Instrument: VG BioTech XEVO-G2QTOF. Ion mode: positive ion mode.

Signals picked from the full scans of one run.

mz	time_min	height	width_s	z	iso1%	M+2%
349.885	0.82	2.1e3	1	-	-	-
601.771	0.82	1.3e3	1	-	-	-
517.808	0.82	1.2e3	1	-	-	-
418.955	0.82	5.6e3	2	1	12	33
265.924	0.82	1.8e3	1	-	-	-
502.915	0.82	1.6e3	1	-	-	-
334.993	0.83	4.5e3	2	1	15	-
376.896	0.83	2.1e3	1	-	-	-
544.820	0.83	1.2e3	1	-	-	-
448.740	0.83	1.1e3	1	-	-	-
251.032	0.83	2.5e4	2	1	10	18
131.130	0.83	8.6e3	3	-	-	-
282.818	0.83	1.1e3	1	-	-	-
181.962	0.83	7.2e3	1	-	-	-
351.972	0.83	1.6e3	1	-	-	-
183.960	0.83	1.5e3	1	-	-	-
112.896	0.83	1.1e3	1	-	-	-
292.935	0.83	5.2e3	1	1	8	-
306.950	0.83	3.2e3	1	-	-	-
421.045	0.83	1.9e3	1	-	-	-
280.819	0.83	1.8e3	1	-	-	-
208.973	0.84	1.9e4	2	1	7	15
390.912	0.84	3.6e3	1	1	7	32
421.038	0.84	2.2e3	1	1	22	19
435.056	0.84	3.0e3	1	1	18	38
378.982	0.84	2.4e3	1	-	-	-
222.989	0.84	3.4e4	1	1	8	17
392.998	0.84	7.0e3	1	1	18	24
365.986	0.84	2.3e3	1	-	-	-
247.913	0.84	1.4e3	2	-	-	-
407.014	0.84	6.3e3	1	1	9	-
196.049	0.84	3.4e3	2	1	9	9
466.932	0.84	1.2e3	1	-	-	-
213.076	0.84	1.2e4	2	1	9	9
296.924	0.84	1.1e3	1	-	-	-
212.852	0.85	2.8e3	4	-	-	-
480.948	0.85	2.2e3	1	-	-	-
157.109	0.85	1.7e3	2	-	-	-
158.093	0.85	8.0e3	1	1	10	-
175.119	0.85	1.0e5	1	1	9	1
185.033	0.85	1.2e4	2	1	8	-
116.071	0.85	4.8e3	1	-	-	-
167.022	0.85	2.1e3	2	-	-	-
222.030	0.85	2.1e3	1	-	-	-
156.077	0.85	2.0e3	1	-	-	-
323.940	0.86	3.3e3	2	-	-	-
130.050	0.86	9.9e4	2	1	7	1
147.077	0.86	3.0e4	2	1	7	1
104.107	0.86	7.7e3	4	1	6	-
296.066	0.86	7.6e3	3	1	11	-
84.045	0.86	7.0e3	1	1	7	-
174.896	0.86	1.9e3	4	-	-	-
184.074	0.86	3.7e3	2	-	-	-
133.061	0.86	1.8e3	1	-	-	-
381.081	0.86	1.4e3	2	-	-	-
258.111	0.86	8.5e3	2	1	11	3
240.867	0.86	1.1e3	2	-	-	-
139.915	0.87	1.7e3	3	-	-	-
424.893	0.87	1.3e3	1	-	-	-
148.061	0.88	2.9e3	2	-	-	-
189.136	0.88	1.1e3	3	-	-	-
252.016	0.89	1.4e3	2	1	10	17
214.060	0.89	3.5e3	3	1	11	-
159.077	0.90	7.3e3	3	1	9	-
122.072	0.91	4.7e3	3	-	-	-
144.048	0.92	2.1e3	3	-	-	-
381.077	0.92	1.8e3	1	-	-	-
271.977	0.92	4.8e3	1	-	-	-
273.974	0.92	1.3e3	1	-	-	-
504.993	0.92	1.1e3	1	-	-	-
504.986	0.93	1.2e3	1	-	-	-
467.032	0.93	2.7e3	1	1	11	23
299.119	0.93	1.4e3	2	1	28	-
265.113	0.93	9.6e3	2	1	16	-
176.104	0.93	3.4e3	4	-	-	-
431.068	0.93	1.2e3	1	-	-	-
455.119	0.93	1.2e3	2	-	-	-
115.087	0.93	1.1e3	4	1	13	-
157.098	0.93	1.0e3	3	1	17	-
234.021	0.93	3.8e4	2	1	8	14
662.089	0.93	2.1e3	1	-	-	-
429.076	0.94	9.2e3	1	1	17	18
624.133	0.94	4.8e3	1	1	24	25
370.167	0.94	2.4e3	2	-	-	-
147.077	0.94	3.2e4	2	1	9	1
819.190	0.94	3.8e3	1	1	36	41
371.161	0.94	1.6e3	1	1	19	-
191.103	0.94	2.9e3	1	1	8	-
586.179	0.94	2.8e3	1	1	20	20
732.251	0.94	1.2e3	1	1	31	36
313.132	0.94	1.2e3	1	-	-	-
196.064	0.95	1.6e5	3	1	9	-
391.121	0.95	3.0e4	2	1	19	12
342.134	0.95	1.5e4	2	-	-	-
328.119	0.95	2.1e3	2	-	-	-
343.115	0.95	1.8e3	1	-	-	-
133.061	0.95	2.4e3	3	-	-	-
344.129	0.95	1.2e3	1	-	-	-
203.151	0.95	1.8e3	2	-	-	-
198.061	0.95	9.7e3	3	1	9	-
553.119	0.96	2.8e3	0	-	-	-
311.128	0.96	3.6e4	2	1	16	7
70.066	0.96	4.2e3	3	1	7	-
116.071	0.96	8.7e4	3	1	7	1
584.127	0.96	1.1e3	2	-	-	-
458.186	0.96	1.6e3	2	-	-	-
553.122	0.97	7.3e3	2	-	-	-
175.109	0.97	1.0e4	3	-	-	-
393.114	0.97	1.5e3	1	-	-	-
473.163	0.97	4.2e3	2	-	-	-
360.098	0.97	2.2e3	3	-	-	-
620.242	0.97	1.9e3	2	1	47	11
263.089	0.97	1.3e3	2	-	-	-
553.163	0.97	1.2e3	1	-	-	-
504.172	0.97	1.1e3	1	-	-	-
197.045	0.97	1.3e3	1	-	-	-
302.136	0.97	6.2e3	3	1	15	-
407.116	0.97	3.4e3	2	-	-	-
554.124	0.97	1.7e3	1	-	-	-
358.100	0.98	1.9e4	3	1	17	-
327.123	0.98	7.4e3	2	1	23	9
555.120	0.98	1.3e3	2	-	-	-
474.166	0.98	1.1e3	2	-	-	-
612.164	0.98	1.1e3	1	1	28	-
127.039	0.98	2.5e3	3	-	-	-
244.094	0.98	1.4e3	3	1	13	-
325.114	0.98	1.3e3	2	-	-	-
163.060	0.98	1.2e3	2	-	-	-
265.109	0.98	1.1e3	1	-	-	-
182.031	0.98	3.0e3	2	1	9	-
344.084	0.98	2.2e3	2	-	-	-
112.076	0.98	1.4e3	2	-	-	-
128.053	0.98	1.3e3	2	-	-	-
132.048	0.98	1.2e3	3	-	-	-
212.060	0.98	1.8e4	3	1	8	-
176.111	0.98	1.0e3	1	-	-	-
198.043	0.98	2.2e3	3	-	-	-
476.012	0.98	1.6e3	3	-	-	-
145.050	0.98	1.3e3	3	-	-	-
381.080	0.99	5.1e3	3	-	-	-
543.131	0.99	1.7e3	3	-	-	-
129.018	0.99	1.2e3	3	-	-	-
197.049	0.99	2.1e3	2	-	-	-
250.015	0.99	1.3e3	3	-	-	-
95.013	0.99	2.0e3	3	-	-	-
141.019	0.99	2.1e3	3	-	-	-
396.055	0.99	3.8e3	4	-	-	-
177.040	0.99	2.2e3	3	-	-	-
210.062	1.00	1.4e3	3	-	-	-
372.117	1.00	1.1e3	1	1	30	29
332.134	1.00	1.8e3	3	-	-	-
196.047	1.00	8.2e3	1	-	-	-
113.024	1.00	1.0e3	2	-	-	-
175.024	1.01	1.4e3	3	-	-	-
162.022	1.02	3.1e3	3	1	10	-
308.092	1.02	2.3e4	3	1	15	7
179.049	1.02	8.0e3	3	1	8	-
196.046	1.03	3.9e3	1	1	21	-
118.086	1.03	3.3e3	3	-	-	-
233.060	1.03	3.2e3	3	-	-	-
346.047	1.03	1.8e3	2	-	-	-
175.118	1.03	1.8e3	4	-	-	-
263.088	1.10	1.3e3	7	-	-	-
358.099	1.11	1.1e3	4	-	-	-
175.119	1.12	1.1e3	3	-	-	-
131.034	1.20	1.2e3	4	-	-	-
141.018	1.20	1.2e3	3	-	-	-
118.087	1.26	1.5e3	7	-	-	-
212.059	1.28	9.3e3	5	-	-	-
182.031	1.41	1.4e3	3	-	-	-
162.022	1.43	1.1e3	2	-	-	-
302.135	1.45	4.9e3	4	-	-	-
233.059	1.48	1.6e3	4	-	-	-
150.058	1.51	1.3e3	4	-	-	-
133.032	1.51	1.4e3	5	-	-	-
233.065	1.51	1.2e3	1	-	-	-
169.036	1.54	1.1e3	4	1	7	-
141.959	1.55	1.4e3	27	-	-	-
179.049	1.60	8.5e3	7	-	-	-
233.059	1.60	3.4e3	6	1	13	-
308.091	1.60	1.9e4	7	-	-	-
309.094	1.60	2.9e3	5	-	-	-
162.022	1.61	3.9e3	4	-	-	-
310.089	1.61	1.7e3	4	-	-	-
411.010	1.86	1.3e3	3	1	33	21
358.099	1.86	1.4e4	2	1	17	13
196.047	1.86	3.3e4	3	1	10	12
130.032	1.86	1.6e3	2	-	-	-
128.053	1.87	2.1e3	2	-	-	-
146.064	1.87	2.0e3	2	-	-	-
132.048	1.87	2.1e3	3	-	-	-
795.150	1.87	1.4e3	2	-	-	-
130.050	1.89	3.6e3	3	-	-	-
183.083	1.90	1.2e3	2	-	-	-
147.045	1.91	1.3e3	3	1	16	-
123.044	1.91	1.1e3	2	-	-	-
182.082	1.91	9.2e3	2	1	10	-
165.055	1.91	6.1e3	3	-	-	-
332.134	1.91	4.1e3	5	-	-	-
136.075	1.91	3.4e3	2	-	-	-
